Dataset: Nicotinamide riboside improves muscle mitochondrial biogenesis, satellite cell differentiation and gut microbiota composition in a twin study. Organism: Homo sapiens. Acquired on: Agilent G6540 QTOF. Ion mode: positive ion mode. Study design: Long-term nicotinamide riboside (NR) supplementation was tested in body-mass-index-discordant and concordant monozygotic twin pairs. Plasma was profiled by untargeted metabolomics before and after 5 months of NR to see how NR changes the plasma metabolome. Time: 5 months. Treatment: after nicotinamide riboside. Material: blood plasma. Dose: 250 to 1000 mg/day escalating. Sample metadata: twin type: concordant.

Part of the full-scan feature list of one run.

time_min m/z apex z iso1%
11.73 440.383 5.8e2 - -
11.73 746.562 4.4e2 - -
11.74 541.450 8.3e2 - -
11.74 193.157 4.7e2 - -
11.74 166.122 4.2e2 - -
11.74 74.096 4.0e2 - -
11.75 229.196 9.1e2 - -
11.75 251.185 8.0e2 - -
11.75 672.526 6.5e2 - -
11.75 245.194 5.6e2 - -
11.75 150.076 4.8e2 - -
11.75 484.392 4.6e2 - -
11.76 213.144 8.8e2 - -
11.76 251.155 8.5e2 - -
11.76 408.332 6.4e2 - -
11.76 223.217 5.9e2 - -
11.76 169.130 4.2e2 - -
11.76 110.060 3.9e2 - -
11.77 277.200 7.6e2 - -
11.77 407.338 4.0e2 - -
11.77 252.126 3.8e2 - -
11.78 112.039 4.3e2 - -
11.78 369.347 4.2e2 - -
11.78 508.542 4.2e2 - -
11.79 227.173 2.0e3 - -
11.79 256.176 5.5e2 - -
11.79 711.213 5.0e2 - -
11.79 300.205 4.7e2 - -
11.79 100.111 4.0e2 - -
11.80 585.477 6.8e2 - -
11.80 283.283 5.0e2 - -
11.80 288.253 4.6e2 - -
11.80 169.088 4.5e2 - -
11.81 279.158 6.2e2 - -
11.81 199.179 4.7e2 - -
11.81 121.089 4.5e2 - -
11.81 182.134 4.0e2 - -
11.82 391.339 8.9e2 - -
11.82 272.259 5.0e2 - -
11.82 452.355 4.2e2 - -
11.82 324.286 4.0e2 - -
11.82 167.154 4.0e2 - -
11.82 197.127 3.9e2 - -
11.83 242.223 8.9e2 - -
11.83 290.284 7.6e2 - -
11.83 313.330 6.0e2 - -
11.83 672.527 4.3e2 - -
11.83 454.401 4.2e2 - -
11.84 454.373 6.9e2 - -
11.84 240.196 4.9e2 - -
11.84 133.080 4.8e2 - -
11.85 184.144 4.8e2 - -
11.85 225.158 4.3e2 - -
11.85 392.289 4.3e2 - -
11.87 381.340 8.2e2 - -
11.87 224.129 7.9e2 - -
11.87 127.086 5.5e2 - -
11.87 318.026 4.6e2 - -
11.87 716.545 4.4e2 - -
11.87 123.053 3.9e2 - -
11.87 225.194 3.8e2 - -
11.88 209.163 6.2e2 - -
11.88 223.988 5.7e2 - -
11.88 172.167 4.4e2 - -
11.88 126.110 3.9e2 - -
11.89 212.175 6.9e2 - -
11.89 484.408 6.6e2 - -
11.89 142.122 5.3e2 - -
11.89 689.525 4.1e2 - -
11.89 228.228 4.0e2 - -
11.90 378.325 1.1e3 - -
11.90 337.324 7.0e2 - -
11.90 196.147 4.8e2 - -
11.90 708.508 4.5e2 - -
11.91 316.322 7.5e2 - -
11.91 672.521 5.7e2 - -
11.91 167.154 5.6e2 - -
11.91 300.224 4.5e2 - -
11.91 498.395 4.1e2 - -
11.91 392.337 3.9e2 - -
11.91 572.453 3.8e2 - -
11.92 542.427 5.1e2 - -
11.92 164.143 4.9e2 - -
11.92 181.168 4.7e2 - -
11.92 563.465 4.0e2 - -
11.93 309.298 8.9e2 - -
11.93 786.202 4.1e2 - -
11.93 227.212 4.0e2 - -
11.94 289.295 5.1e2 - -
11.94 152.099 4.7e2 - -
11.94 149.023 4.4e2 - -
11.94 318.315 4.2e2 - -
11.94 732.546 3.8e2 - -
11.95 372.346 5.0e2 - -
11.95 306.279 4.8e2 - -
11.95 703.538 4.5e2 - -
11.95 440.355 4.1e2 - -
11.96 206.190 8.6e2 - -
11.96 496.344 4.5e2 - -
11.97 409.371 1.3e3 - -
